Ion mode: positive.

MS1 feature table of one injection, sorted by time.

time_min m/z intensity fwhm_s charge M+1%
14.95 999.520 4.3e1 3 - -
14.96 673.433 1.6e2 14 1 45
14.96 677.195 1.4e2 4 1 48
14.96 951.568 1.3e2 10 1 66
14.96 994.566 1.3e2 13 - -
14.96 505.235 1.2e2 7 2 58
14.96 513.244 1.1e2 6 2 54
14.96 547.401 6.7e1 3 - -
14.96 514.240 6.3e1 6 - -
14.96 921.463 5.8e1 3 - -
14.96 989.038 4.6e1 4 - -
14.97 640.279 1.1e2 9 - -
14.97 1265.528 8.9e1 4 - -
14.97 906.485 6.3e1 5 - -
14.97 736.479 5.2e1 6 - -
14.97 916.530 4.9e1 4 - -
14.97 756.537 4.7e1 3 - -
14.97 569.424 4.2e1 2 - -
14.97 753.262 3.8e1 3 - -
14.98 789.506 1.6e2 5 - -
14.98 933.557 1.5e2 10 1 58
14.98 774.529 6.6e1 4 - -
14.98 1279.510 6.4e1 5 1 77
14.98 626.973 4.2e1 3 - -
14.98 1246.519 1.6e2 7 - -
14.98 691.260 8.5e1 5 - -
14.98 660.240 7.7e1 4 - -
14.98 629.481 5.8e1 4 - -
14.98 607.285 5.7e1 7 - -
14.98 490.355 4.3e1 5 - -
14.99 1264.526 1.5e2 11 - -
14.99 726.271 1.4e2 5 - -
14.99 1255.514 1.1e2 7 1 110
14.99 1276.548 7.4e1 6 1 44
14.99 1291.544 7.1e1 10 1 61
14.99 884.480 6.4e1 8 2 79
14.99 621.651 5.4e1 10 - -
14.99 1309.548 4.7e1 6 - -
14.99 1864.829 4.3e1 4 - -
15.00 622.539 1.6e2 8 - -
15.00 721.277 1.4e2 11 1 45
15.00 1861.808 1.1e2 8 1 125
15.00 624.906 7.2e1 4 - -
15.00 684.265 6.7e1 9 - -
15.00 1291.521 5.8e1 5 - -
15.00 706.283 5.6e1 4 - -
15.00 569.414 5.5e1 4 - -
15.00 676.269 5.5e1 4 - -
15.00 723.302 5.4e1 5 - -
15.00 753.275 5.1e1 5 - -
15.00 674.266 4.5e1 5 - -
15.01 701.266 1.5e2 11 1 56
15.01 695.301 1.3e2 10 - -
15.01 1273.526 1.1e2 9 1 84
15.01 717.279 9.1e1 4 1 58
15.01 681.258 8.1e1 10 - -
15.01 742.281 7.8e1 6 1 71
15.01 693.282 5.9e1 10 - -
15.01 868.566 5.5e1 8 - -
15.01 884.973 5.2e1 9 - -
15.01 618.423 4.9e1 5 - -
15.01 1077.486 3.9e1 8 - -
15.02 719.262 1.6e2 9 1 52
15.02 826.554 1.3e2 17 - -
15.02 737.302 1.1e2 3 - -
15.02 547.393 7.7e1 9 - -
15.02 729.177 6.5e1 9 - -
15.02 678.300 6.0e1 4 - -
15.02 758.275 5.1e1 3 - -
15.02 666.264 3.8e1 7 - -
15.03 409.197 1.5e2 10 - -
15.03 710.282 1.2e2 9 - -
15.03 1014.629 8.9e1 10 1 63
15.03 893.983 6.7e1 10 2 107
15.03 595.461 5.4e1 3 - -
15.03 921.486 4.7e1 3 - -
15.04 307.225 1.6e2 9 1 28
15.04 820.490 1.5e2 4 - -
15.04 717.268 1.0e2 6 1 51
15.04 487.338 1.0e2 9 - -
15.04 798.943 9.9e1 7 - -
15.04 715.258 9.5e1 7 - -
15.04 700.273 8.9e1 6 - -
15.04 410.197 8.7e1 9 2 44
15.04 789.947 8.4e1 8 - -
15.04 1000.616 7.6e1 11 - -
15.04 619.426 5.8e1 6 - -
15.04 935.556 5.8e1 8 - -
15.04 1307.535 4.9e1 9 1 76
15.04 1349.431 4.3e1 7 - -
15.04 1275.208 3.8e1 4 3 241
15.04 726.279 1.5e2 9 1 70
15.04 990.563 8.5e1 5 - -
15.04 674.429 7.1e1 4 - -
15.04 738.287 6.9e1 9 - -
15.04 727.181 6.6e1 6 - -
15.04 1579.948 6.0e1 4 1 76
15.04 894.985 6.0e1 8 - -
15.04 844.469 5.6e1 7 - -
15.04 559.394 5.6e1 6 - -
